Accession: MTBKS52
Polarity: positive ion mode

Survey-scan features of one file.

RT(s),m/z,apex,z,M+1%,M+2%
620,406.190,1.7e1,-,-,-
620,633.303,1.1e1,-,-,-
621,366.143,5.5e1,-,-,-
621,368.144,5.4e1,-,-,-
621,309.207,2.0e1,-,-,-
621,262.223,1.8e1,-,-,-
621,728.277,1.6e1,-,-,-
621,139.019,9.1e0,-,-,-
621,369.127,8.1e0,-,-,-
621,171.986,7.1e0,-,-,-
622,111.519,2.1e1,-,-,-
622,112.958,1.4e1,-,-,-
622,158.001,2.2e1,-,-,-
622,184.980,1.4e1,-,-,-
622,151.100,1.1e1,-,-,-
623,404.339,5.2e1,-,-,-
623,390.317,5.1e1,-,-,-
623,139.990,3.0e1,-,-,-
623,376.309,1.4e1,-,-,-
624,390.324,5.1e1,-,-,-
624,381.262,4.4e1,-,-,-
624,140.992,1.4e1,-,-,-
625,115.964,2.6e1,-,-,-
625,341.277,1.0e1,-,-,-
625,258.887,1.1e1,-,-,-
626,110.018,4.1e1,-,-,-
626,102.091,9.8e0,-,-,-
626,420.319,8.1e0,-,-,-
627,477.277,6.1e1,-,-,-
627,450.236,8.1e0,-,-,-
627,158.010,8.1e0,-,-,-
627,117.961,1.3e1,-,-,-
628,139.987,3.2e1,-,-,-
628,154.991,2.5e1,-,-,-
628,157.987,1.1e1,-,-,-
628,101.510,8.1e0,-,-,-
629,184.985,2.0e1,-,-,-
629,412.206,1.8e1,-,-,-
629,101.070,8.1e0,-,-,-
629,492.268,3.4e1,-,-,-
629,522.261,1.1e1,-,-,-
630,241.883,2.6e1,-,-,-
630,111.521,2.2e1,-,-,-
630,102.095,1.5e1,-,-,-
630,137.982,9.1e0,-,-,-
631,139.989,3.1e1,-,-,-
632,159.966,1.8e1,-,-,-
632,303.886,9.1e0,-,-,-
633,186.958,4.3e1,-,-,-
633,201.008,8.1e0,-,-,-
634,184.989,1.7e1,-,-,-
634,156.970,9.1e0,-,-,-
635,115.963,2.4e1,-,-,-
635,734.293,9.1e0,-,-,-
635,705.336,3.2e1,-,-,-
635,668.331,1.0e1,-,-,-
636,515.311,2.9e1,-,-,-
636,368.654,1.7e1,-,-,-
636,708.394,1.3e1,-,-,-
636,722.429,1.2e1,-,-,-
636,497.311,4.5e1,1,37,-
636,659.363,3.8e1,-,-,-
636,366.148,2.5e1,-,-,-
636,706.320,2.5e1,-,-,-
636,243.209,2.4e1,-,-,-
636,704.833,1.8e1,-,-,-
636,285.119,1.6e1,-,-,-
636,293.214,1.2e1,-,-,-
636,114.969,1.2e1,-,-,-
637,279.234,1.2e1,-,-,-
637,702.340,1.1e1,-,-,-
637,153.984,9.5e0,-,-,-
638,158.006,1.3e1,-,-,-
638,112.968,1.1e1,-,-,-
638,186.961,3.6e1,-,-,-
638,111.979,1.8e1,-,-,-
639,595.289,3.8e1,-,-,-
640,111.521,2.6e1,-,-,-
640,577.271,2.5e1,-,-,-
640,112.519,1.6e1,-,-,-
640,100.010,1.2e1,-,-,-
640,143.961,2.5e1,-,-,-
641,159.967,2.0e1,-,-,-
641,113.017,1.7e1,-,-,-
641,112.958,1.6e1,-,-,-
641,154.990,2.2e1,-,-,-
642,141.958,6.2e1,-,-,-
642,158.003,1.6e1,-,-,-
642,101.076,9.1e0,-,-,-
643,110.522,8.1e0,-,-,-
643,130.966,3.4e1,-,-,-
643,163.994,7.1e0,-,-,-
644,492.269,3.4e1,-,-,-
644,171.992,8.1e0,-,-,-
645,145.957,1.2e1,-,-,-
646,112.516,1.6e1,-,-,-
646,241.889,1.7e1,-,-,-
647,100.013,1.1e1,-,-,-
647,114.965,9.1e0,-,-,-
648,117.959,1.6e1,-,-,-
